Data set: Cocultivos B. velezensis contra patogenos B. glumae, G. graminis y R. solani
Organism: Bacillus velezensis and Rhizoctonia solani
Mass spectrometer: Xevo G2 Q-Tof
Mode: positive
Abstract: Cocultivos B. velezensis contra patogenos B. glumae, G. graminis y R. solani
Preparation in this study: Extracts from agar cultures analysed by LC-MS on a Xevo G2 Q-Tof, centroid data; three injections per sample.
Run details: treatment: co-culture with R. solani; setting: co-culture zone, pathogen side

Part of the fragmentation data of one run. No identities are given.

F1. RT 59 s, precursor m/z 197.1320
M/Z = 68.0546,69.0594,70.0686,72.0845,79.0570,84.0459,89.0443,98.0629,111.0476,124.1158,127.0497,129.0757,153.0737,154.0791
Relative = 214,121,999,320,111,630,129,194,72,520,93,76,204,603

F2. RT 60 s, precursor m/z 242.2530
M/Z = 70.0694,80.0476,84.0470,86.1001,88.0797,98.0633,103.0580,106.0693,120.0841,124.0776,126.0562,134.0623,153.0757,154.0749
Relative = 150,117,999,394,97,441,351,93,490,132,92,107,118,234

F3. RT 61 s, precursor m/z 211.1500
M/Z = 70.0684,71.0743,86.0992,97.0783,98.0626,114.0970,123.0995,125.0746,138.1318,140.0534,153.0704,154.0787,167.0662,183.1558
Relative = 999,80,272,50,571,97,60,110,321,51,143,362,101,52

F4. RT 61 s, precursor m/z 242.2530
M/Z = 70.0687,84.0479,86.0993,91.0581,98.0638,103.0561,106.0707,120.0851,124.0806,126.0584,134.0627,152.0634,153.0713,154.0763
Relative = 254,999,440,183,286,335,98,813,105,175,131,193,99,395

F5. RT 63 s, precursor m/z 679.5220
M/Z = 100.1150,182.1586,209.1692,210.1546,211.1552,226.1974,326.2874,336.2338,435.3405,436.3313,452.3656,453.3591,661.5115,679.5211
Relative = 357,263,715,917,77,93,207,170,141,95,135,91,187,999

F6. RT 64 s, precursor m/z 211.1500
M/Z = 70.0678,71.0705,72.0479,86.0988,98.0626,100.0782,114.0974,137.0746,138.1298,139.1348,140.0534,153.0690,154.0769,167.0679
Relative = 999,64,60,181,465,56,70,59,339,73,55,113,221,76

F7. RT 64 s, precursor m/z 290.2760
M/Z = 88.0786,118.0885,242.2526,243.2562
Relative = 999,109,812,118

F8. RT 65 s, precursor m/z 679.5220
M/Z = 100.1154,182.1592,209.1696,210.1548,211.1584,226.1960,326.2869,336.2353,435.3398,436.3300,452.3676,453.3644,661.5107,679.5222
Relative = 348,269,712,912,73,124,187,200,116,69,111,106,102,999

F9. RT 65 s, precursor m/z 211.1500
M/Z = 70.0680,71.0701,72.0455,80.0542,86.0995,97.0799,98.0630,114.0950,125.0767,138.1298,153.0694,154.0789,155.1623,170.1604
Relative = 999,94,118,46,180,55,565,137,71,250,122,247,59,53

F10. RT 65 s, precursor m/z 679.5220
M/Z = 100.1157,182.1586,209.1691,210.1548,211.1571,226.1955,326.2847,336.2349,435.3416,436.3333,452.3656,552.4550,661.5089,679.5229
Relative = 357,237,849,899,114,126,165,192,139,94,133,85,175,999

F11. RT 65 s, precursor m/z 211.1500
M/Z = 70.0678,71.0695,72.0473,86.0992,98.0624,114.0939,125.0748,138.1312,153.0699,154.0768,155.1590,168.0915
Relative = 999,62,68,238,556,120,102,332,128,339,64,45

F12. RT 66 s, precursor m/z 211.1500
M/Z = 70.0686,71.0710,72.0478,86.0995,98.0639,110.0649,111.0497,114.0944,125.0785,137.0727,138.1303,153.0690,154.0772,168.0812
Relative = 999,90,146,239,547,58,59,203,84,77,436,215,417,57

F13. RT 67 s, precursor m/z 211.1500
M/Z = 68.0530,70.0686,72.0484,82.0694,84.0845,86.0986,95.0456,97.0787,98.0629,110.0616,114.0939,138.1317,153.0708,154.0755
Relative = 52,999,100,89,85,159,78,59,651,65,152,512,77,235

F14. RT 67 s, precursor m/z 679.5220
M/Z = 100.1152,182.1578,209.1697,210.1542,211.1552,226.1968,326.2885,336.2361,435.3403,436.3303,452.3674,453.3552,661.5123,679.5230
Relative = 365,213,668,999,106,112,166,122,133,85,113,88,159,938

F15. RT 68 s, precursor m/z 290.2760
M/Z = 88.0793,91.0522,118.0899,120.0852,130.0699,242.2525,243.2556
Relative = 999,40,89,49,52,627,100

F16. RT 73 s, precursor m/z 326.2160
M/Z = 168.0845,169.0899,170.1001,212.1484,213.1505,282.1541,326.2152
Relative = 999,127,141,731,89,53,147

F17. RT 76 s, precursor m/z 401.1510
M/Z = 73.0674,86.1007,88.0811,101.0624,123.0435,138.9774,145.0431,145.0551,151.0406,186.0453,199.0758,217.0022,255.0932,374.2001
Relative = 711,482,477,444,365,468,761,999,720,421,790,369,430,426

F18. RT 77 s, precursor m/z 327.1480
M/Z = 97.0828,125.0728,156.0953,167.0763,168.0863,169.0904,170.1006,209.8784,212.1480,213.1497,227.0984,227.8865,282.1563,282.1746
Relative = 51,55,67,72,999,172,92,209,338,67,148,92,150,75

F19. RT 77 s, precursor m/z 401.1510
M/Z = 115.9651,145.0542,146.0560,151.0059,151.0404,151.9189,157.0654,166.0938,170.9872,182.1002,213.0374,237.0673,270.1048,312.8900
Relative = 161,999,286,131,290,297,262,109,177,113,253,126,157,109

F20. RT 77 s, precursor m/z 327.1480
M/Z = 86.0609,148.1171,167.0732,168.0836,168.1118,169.0899,170.1024,209.8779,210.8788,211.8835,212.1495,213.1484,227.0962,227.8857
Relative = 75,105,73,531,78,111,133,999,86,76,272,82,364,168

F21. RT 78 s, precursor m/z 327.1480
M/Z = 80.0523,114.0932,168.0197,168.0823,169.0894,208.0967,209.8804,210.8863,212.1450,227.0944,227.8813,245.9006,282.1552,327.1454
Relative = 215,202,220,598,175,175,999,368,390,658,305,272,319,200

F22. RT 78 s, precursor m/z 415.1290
M/Z = 69.0374,73.0674,86.0986,99.0486,130.0524,145.0549,199.0332,200.0327,203.1484,204.1527,219.1803,231.0925,242.1021,343.2492
Relative = 120,291,109,100,120,319,161,119,592,149,999,189,97,161

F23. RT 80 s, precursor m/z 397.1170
M/Z = 73.0672,101.0628,109.0333,113.0266,115.0407,120.0841,127.0410,141.1001,145.0526,151.0373,186.9896,194.0880,236.0881,253.0715
Relative = 643,469,233,489,224,210,186,219,999,363,240,236,311,562

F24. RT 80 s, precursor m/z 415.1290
M/Z = 73.0685,83.0846,91.0573,101.0612,127.0335,143.0741,145.0541,146.0597,160.1239,199.0284,203.1466,219.1795,220.1841,238.0697
Relative = 279,154,119,160,176,149,519,157,148,356,565,999,121,140

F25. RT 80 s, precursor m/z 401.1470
M/Z = 138.0616,139.0417,141.0754,145.0540,146.0569,151.0385,180.0823,185.0474,186.0458,213.0479,213.0824,220.1086,257.0292,257.1035
Relative = 62,99,44,999,77,274,61,207,55,54,50,82,50,188

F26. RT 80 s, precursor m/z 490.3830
M/Z = 79.0577,81.0730,91.0548,95.0888,109.1062,120.0834,121.1051,278.2906,290.2896,291.2975,308.3024,309.3065,326.3118,344.3167
Relative = 187,225,147,460,287,194,181,260,458,171,999,159,588,167

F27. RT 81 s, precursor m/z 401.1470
M/Z = 73.0683,91.0552,97.0301,101.0618,116.0738,123.0465,145.0546,151.0389,185.0451,195.0661,209.0674,213.0456,217.1142,257.0323
Relative = 375,57,47,176,53,70,999,378,122,58,54,55,54,73

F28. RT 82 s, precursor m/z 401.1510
M/Z = 138.0490,138.0594,143.0738,145.0532,146.0525,151.0415,185.0467,213.0408,257.0341,257.1004,266.1525,285.0976
Relative = 43,49,48,999,43,319,194,89,48,57,41,130

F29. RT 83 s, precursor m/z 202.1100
M/Z = 89.0453,91.0538,100.0240,115.0580,128.0647,129.0717,130.0665,144.0913,152.0676,154.0675,156.0883,158.0490,163.0582,176.0647
Relative = 104,161,93,157,999,533,315,120,91,215,209,190,93,87

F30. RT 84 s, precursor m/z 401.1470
M/Z = 73.0669,112.9868,127.0028,145.0525,151.0407,169.0846,185.0469,213.0453,226.0873,259.1205
Relative = 433,63,55,999,117,46,145,76,46,48

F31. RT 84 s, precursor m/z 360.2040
M/Z = 73.0661,79.0590,84.0475,103.0580,104.0600,107.0521,114.0608,131.0532,168.0852,169.0891,170.1007,212.1479,213.1513,360.2018
Relative = 48,56,43,570,49,157,58,66,513,125,71,999,121,256

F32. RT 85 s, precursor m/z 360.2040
M/Z = 77.0407,79.0585,98.0613,103.0577,105.0724,107.0520,168.0838,170.1001,182.1021,212.1477,213.1567,316.1360,360.2065
Relative = 62,80,47,561,43,148,669,63,82,999,120,97,309

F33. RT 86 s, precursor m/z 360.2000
M/Z = 77.0415,79.0570,84.0493,103.0575,107.0534,131.0518,145.0719,168.0860,169.0895,170.1036,212.1485,213.1535,235.1032,360.1966
Relative = 84,141,88,806,238,158,83,496,169,108,999,146,66,235

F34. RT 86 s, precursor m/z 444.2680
M/Z = 88.0256,91.0555,103.0633,105.0729,116.0564,117.0608,118.0539,129.0731,153.1159,183.1200,198.0614,211.9776,398.2587,444.2648
Relative = 596,144,61,52,715,37,47,36,72,34,41,36,130,999

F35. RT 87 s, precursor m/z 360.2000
M/Z = 73.0689,77.0433,79.0594,84.0469,103.0567,107.0525,120.0800,168.0835,169.0890,212.1476,213.1505,214.1250,316.1378,348.1983
Relative = 147,247,271,200,808,96,92,479,124,999,76,72,219,67

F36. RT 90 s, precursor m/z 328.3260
M/Z = 77.0454,84.0829,86.1025,104.9417,126.0584,136.0198,143.0905,154.0921,186.0953,200.0820,209.8782,212.1060,227.8909,286.0990
Relative = 258,181,195,171,171,212,195,178,258,277,999,281,529,174

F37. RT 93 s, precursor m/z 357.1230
M/Z = 71.0144,73.0687,87.0489,89.0275,96.0102,97.0275,101.0639,111.0102,113.0377,115.0434,123.0413,127.0451,182.0385,189.0782
Relative = 155,447,118,249,228,230,127,404,999,168,135,118,159,121

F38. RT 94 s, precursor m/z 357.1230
M/Z = 113.0377,119.0751,120.0825,136.0336,137.0410,138.0077,144.0622,152.0721,169.0554,189.0812,193.0590,196.1094,228.1105,258.9000
Relative = 999,157,160,109,146,169,183,211,162,187,164,132,157,229

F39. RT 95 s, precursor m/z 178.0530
M/Z = 63.0284,66.0411,77.0426,79.0525,104.0512,117.0618,132.0486,133.1292,136.0401,139.0587,141.9435,147.0406,152.0656,154.0681
Relative = 68,148,376,94,121,61,999,77,56,74,74,146,79,76

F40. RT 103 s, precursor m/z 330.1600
M/Z = 73.0681,84.0476,101.0628,130.0528
Relative = 118,999,140,55

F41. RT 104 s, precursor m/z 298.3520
M/Z = 70.0672,71.0709,81.0744,91.0578,98.0645,111.0528,125.0693,138.9510,139.9603,158.1939,159.1976,186.2273,187.2309,298.3521
Relative = 41,39,44,41,59,84,74,40,56,475,112,255,41,999

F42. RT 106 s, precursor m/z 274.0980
M/Z = 84.0473,96.9633,121.0334,130.9124,132.0499,132.9042,133.9158,149.9094,150.9182,151.9251,166.0663,167.9206,174.9527,192.9578
Relative = 153,176,276,178,183,480,662,901,999,309,156,494,216,216

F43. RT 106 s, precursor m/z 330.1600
M/Z = 73.0676,84.0480,101.0631,130.0540
Relative = 109,999,200,58

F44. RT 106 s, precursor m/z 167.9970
M/Z = 65.0410,72.9407,90.0372,92.0559,94.0315,96.9622,108.0052,109.0151,110.0223,122.0284,124.0257,135.0169,136.0247,167.9991
Relative = 91,114,80,76,410,261,181,318,130,228,77,999,446,122

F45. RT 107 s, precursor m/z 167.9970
M/Z = 94.0311,96.9587,108.0072,109.0142,112.0368,122.0270,124.0231,135.0161,136.0242,166.0814,167.9968
Relative = 348,111,158,182,48,110,165,999,448,49,304

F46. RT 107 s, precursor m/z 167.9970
M/Z = 66.0353,71.9313,72.9393,77.0439,89.9445,91.0444,94.0318,96.9651,108.0063,109.0156,122.0285,124.0254,135.0174,136.0229
Relative = 325,400,204,158,155,165,946,510,307,239,229,167,999,331

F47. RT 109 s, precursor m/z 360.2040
M/Z = 77.0413,79.0577,91.0569,103.0596,105.0728,106.0758,114.0594,120.0887,128.8783,132.0879,168.1111,216.1048,217.1083,244.1042
Relative = 43,74,89,189,999,110,54,46,48,96,44,45,52,63

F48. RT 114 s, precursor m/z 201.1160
M/Z = 55.0592,72.9416,73.0680,73.9381,74.0723,89.9445,91.0593,97.0121,105.0346,121.1027,128.0562,128.0687,139.0615,145.0667
Relative = 85,62,999,77,104,47,55,51,145,59,60,53,49,47

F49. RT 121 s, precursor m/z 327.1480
M/Z = 71.0529,84.0493,95.0521,96.0859,128.8774,129.8841,152.0578,172.8665,181.0751,190.9364,209.8759,210.8829,227.8904,245.8975
Relative = 116,89,77,82,108,90,111,113,84,90,999,234,426,186

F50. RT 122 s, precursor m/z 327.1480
M/Z = 123.0913,127.0571,143.1108,152.1098,155.0893,167.0268,172.8628,173.1106,198.9361,208.9359,209.8789,209.9872,227.8869,282.3216
Relative = 85,96,90,93,91,85,179,83,187,147,999,133,726,85

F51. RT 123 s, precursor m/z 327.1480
M/Z = 55.0551,84.0486,95.0849,107.0600,140.0734,172.8591,198.9366,209.8786,210.8781,211.8852,227.8931,229.8849,245.8988,282.2948
Relative = 281,136,134,122,136,130,237,999,260,163,346,103,103,128

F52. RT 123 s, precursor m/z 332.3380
M/Z = 147.0851,150.9194,240.2731,241.2764,249.8401,258.9008,276.9094,284.2943,332.3359
Relative = 42,49,999,250,44,47,42,43,127

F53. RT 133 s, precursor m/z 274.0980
M/Z = 73.0674,84.0469,99.9652,130.0497,132.9095,133.9166,149.9107
Relative = 110,999,50,101,64,56,79

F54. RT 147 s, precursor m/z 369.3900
M/Z = 197.0402,216.9363,324.3297,325.3278
Relative = 50,135,999,111

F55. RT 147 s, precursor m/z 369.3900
M/Z = 73.0696,86.0590,86.0982,95.0918,131.0605,188.8815,198.9322,287.8563,288.8616,324.3328,325.3371,326.3439
Relative = 58,57,113,112,50,43,40,41,62,999,218,55

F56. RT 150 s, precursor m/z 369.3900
M/Z = 86.0979,95.0891,105.0702,106.0795,109.1030,119.0636,198.9350,227.8849,229.9014,254.2015,270.8518,287.8510,324.3299,325.3327
Relative = 104,83,196,76,239,65,59,95,80,54,119,149,999,308

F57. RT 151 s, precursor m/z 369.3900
M/Z = 72.0841,81.0754,81.9447,95.0895,105.0712,212.0648,324.3337,325.1092,325.3360
Relative = 46,41,67,115,97,41,999,47,211

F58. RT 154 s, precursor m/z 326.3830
M/Z = 87.0480,128.9311,168.0582,185.0808,186.2255,187.2291,198.9373,209.8798,220.8816,227.8854,227.8993,228.8952,245.8964,326.3848
Relative = 57,63,121,87,513,115,322,536,112,103,70,62,127,999

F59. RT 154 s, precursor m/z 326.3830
M/Z = 88.0804,170.0837,172.8755,184.2085,186.2258,187.2235,198.9364,199.0332,209.8819,210.8793,216.9387,227.8932,266.8828,326.3836
Relative = 56,178,51,180,999,72,322,152,580,122,148,318,68,881

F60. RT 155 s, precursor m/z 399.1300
M/Z = 73.0700,130.0500,132.0477,135.0894,145.0518,149.0824,154.0910,168.1057,172.0965,198.9418,201.1152,202.1191,252.8588,318.8660
Relative = 230,201,234,157,999,191,184,286,264,240,286,458,270,212

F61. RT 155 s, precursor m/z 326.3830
M/Z = 166.0648,180.9302,184.2160,186.2244,187.2275,198.9311,209.8763,210.8752,211.8789,212.8989,227.8855,228.8840,245.9010,326.3826
Relative = 44,93,42,518,91,250,504,66,40,42,210,44,39,999

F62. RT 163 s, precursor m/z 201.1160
M/Z = 91.0571,103.0589,105.0735,115.0580,117.0740,121.0680,127.0601,128.0616,131.0508,132.0560,141.0743,145.0685,146.0695,169.0669
Relative = 467,212,402,648,355,443,243,310,489,200,999,905,198,411

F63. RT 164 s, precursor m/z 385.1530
M/Z = 55.0565,73.0674,77.0401,82.0644,101.0622,105.0736,133.0856,145.0523,169.0468,169.0605,201.1175,234.0727,241.1053,277.9068
Relative = 204,999,111,121,84,305,117,539,124,81,839,108,87,81

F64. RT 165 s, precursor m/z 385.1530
M/Z = 105.0687,122.0268,145.0524,145.0854,147.0863,152.0658,169.0498,174.0487,198.9381,201.1153,241.1045,269.1001,276.9086,287.8564
Relative = 97,63,851,70,120,69,93,56,61,999,131,97,101,61

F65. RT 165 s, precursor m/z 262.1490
M/Z = 186.0958,187.1024,188.1101,202.1275,203.1362,232.1018,246.1180,247.1236,262.1497
Relative = 111,157,53,40,128,159,999,309,241

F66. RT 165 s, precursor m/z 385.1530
M/Z = 73.0686,81.0386,105.0706,145.0542,146.0563,151.0392,169.0478,201.1169,202.1223,252.0598,258.9043,269.1056
Relative = 683,50,61,999,48,53,102,765,48,44,64,114

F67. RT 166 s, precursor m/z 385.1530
M/Z = 73.0660,138.9675,145.0530,146.0560,151.0339,169.0537,201.1162,202.1254,241.1057,269.0973
Relative = 111,47,999,51,44,136,846,91,109,66

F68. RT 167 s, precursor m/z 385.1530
M/Z = 73.0680,134.0972,145.0534,151.0430,169.0529,201.1167,202.1178,241.1098,287.8552
Relative = 753,48,999,45,141,476,67,40,41

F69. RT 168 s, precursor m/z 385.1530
M/Z = 133.0467,138.9668,145.0531,169.0521,201.1160,202.1180,217.1132,241.1076,269.1052,288.8680,313.1004
Relative = 40,72,814,116,999,91,45,52,78,42,86

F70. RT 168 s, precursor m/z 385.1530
M/Z = 73.0680,145.0526,151.0378,169.0496,201.1171,287.8599
Relative = 696,999,55,49,594,42

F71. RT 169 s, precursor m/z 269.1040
M/Z = 55.9358,91.0587,92.0584,108.0492,113.9639,116.9574,119.0465,120.9565,138.9660,139.9662,147.1227,166.9364,167.0861,260.9599
Relative = 213,135,218,114,232,130,90,999,880,185,97,92,85,173

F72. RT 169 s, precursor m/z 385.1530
M/Z = 55.0575,73.0679,145.0531,201.1163,287.8537
Relative = 64,699,999,656,59

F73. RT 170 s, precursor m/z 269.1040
M/Z = 79.0588,91.0574,92.0595,96.9688,109.0354,114.9473,115.9661,120.9456,120.9584,138.9707,139.0872,156.9818,184.0820,185.9606
Relative = 105,421,354,105,69,79,199,197,560,999,69,93,73,107

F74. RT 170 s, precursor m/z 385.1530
M/Z = 132.9162,138.9680,145.0524,167.0285,169.0526,193.0536,201.1158,202.1134,207.1009,241.1101,251.1055,258.9051,276.9097,287.8561
Relative = 71,118,999,57,100,48,954,114,78,58,56,100,197,114

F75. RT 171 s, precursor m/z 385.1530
M/Z = 73.0675,99.0123,145.0533,146.0561,149.0277,169.0487,193.0612,201.1155,214.0625,241.1033,258.9077,269.1030
Relative = 674,59,999,94,49,131,47,719,60,66,123,93

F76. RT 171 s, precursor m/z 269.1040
M/Z = 78.0333,89.9439,91.0603,93.0700,97.9599,120.9579,121.9585,132.0513,137.0579,138.9674,156.9784,181.9301,198.9327
Relative = 193,64,57,66,147,999,65,66,50,815,285,45,299

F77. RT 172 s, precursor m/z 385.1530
M/Z = 145.0538,146.0538,149.0269,169.0504,201.1176,203.1617,220.1330,222.1499,258.9098,269.1062,269.8481,270.8631,276.9179,287.8512
Relative = 999,139,192,102,574,122,166,104,190,113,235,102,111,394

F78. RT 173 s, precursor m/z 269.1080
M/Z = 91.0563,120.9598,121.9547,138.9656,151.0676,156.0459,156.9784,166.9580,168.0768,180.9242,180.9347,198.9402,226.0807,232.1001
Relative = 91,999,126,940,78,114,157,105,159,221,159,99,102,123

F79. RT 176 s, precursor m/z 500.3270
M/Z = 91.0528,101.0273,115.0824,116.0592,165.0881,172.1245,177.0690,195.0869,221.1168,251.1069,276.9261,323.1575,378.8448,500.3256
Relative = 86,117,51,196,43,58,37,44,37,29,30,32,33,999

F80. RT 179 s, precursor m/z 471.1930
M/Z = 95.0851,101.0607,132.0312,137.0665,143.1033,145.0523,151.0420,180.9342,185.0444,255.0874,277.0983,285.0926,292.3027,355.1378
Relative = 188,289,129,253,167,563,999,258,184,134,176,169,143,148

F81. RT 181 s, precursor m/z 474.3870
M/Z = 67.0580,79.0558,82.0695,93.0729,108.0490,125.0288,136.0025,198.9478,200.9412,216.9624,257.0979,292.3054,347.1517,397.8394
Relative = 427,675,523,999,455,448,413,475,572,792,469,675,558,482

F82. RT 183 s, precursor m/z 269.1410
M/Z = 120.9567,121.9579,135.0406,138.0636,138.9686,164.9298,169.0691,179.0490,180.9334,195.0919,198.9395,216.0700,236.0320,240.9902
Relative = 999,91,76,91,677,91,78,66,75,93,229,85,95,66

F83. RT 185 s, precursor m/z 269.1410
M/Z = 91.0577,96.9627,105.0431,120.9554,123.0511,138.9675,139.0165,146.9355,146.9734,148.9237,156.9803,157.0066,182.0874,243.1045
Relative = 85,84,48,999,49,424,51,48,51,129,78,51,51,52

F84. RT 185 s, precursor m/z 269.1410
M/Z = 110.0301,115.9688,120.9559,121.9595,122.9586,138.9678,139.9615,156.9841,180.0789,181.9239,198.9380,199.9384,207.9610,225.1357
Relative = 48,42,999,101,43,746,68,68,53,48,49,48,40,66

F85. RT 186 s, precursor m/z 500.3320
M/Z = 95.0899,101.0257,107.0925,111.0522,116.0559,133.0927,138.0957,147.1210,172.1239,177.0261,306.9037,310.1048,457.1651,500.3311
Relative = 50,103,49,81,159,52,52,50,68,60,50,69,50,999

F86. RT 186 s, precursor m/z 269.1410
M/Z = 70.0636,78.0418,91.0581,96.9641,115.0522,115.9669,120.9586,121.9536,127.0471,138.9673,156.9776,157.9793,200.9346,226.0780
Relative = 61,67,61,63,70,110,999,105,67,670,334,72,63,83

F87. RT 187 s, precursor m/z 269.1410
M/Z = 120.9560,122.9532,132.0924,138.9678,142.0766,143.0915,153.0238,153.9293,156.9895,164.9316,180.0525,208.0540,227.9375,243.1376
Relative = 999,100,92,681,78,68,81,65,48,55,56,56,53,55

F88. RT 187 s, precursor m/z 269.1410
M/Z = 83.0780,85.1020,115.0582,117.9361,120.9561,121.9547,131.0900,138.9665,139.9634,148.9589,156.9800,180.9346,198.9369,210.9539
Relative = 99,102,70,69,999,116,70,741,115,54,113,50,66,70

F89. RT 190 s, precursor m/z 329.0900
M/Z = 128.0636,132.9581,145.0517,180.9262,198.9350,200.9280,209.8794,210.8804,216.9386,227.8885,228.8907,229.8822,246.8930,285.0391
Relative = 297,191,372,429,999,99,444,154,222,249,229,264,137,105

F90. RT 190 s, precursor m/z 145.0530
M/Z = 62.9321,64.9285,91.0527,103.9553,104.0117,105.9584,117.0682,127.0622
Relative = 999,96,54,366,52,179,52,48

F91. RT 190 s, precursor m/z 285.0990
M/Z = 73.0674,92.0446,102.0157,134.0733,164.9298,180.9239,181.9301,183.9385,184.9296,198.9346,199.9356,216.9470,226.9359,244.2794
Relative = 319,101,493,73,73,354,58,129,106,999,137,235,83,44
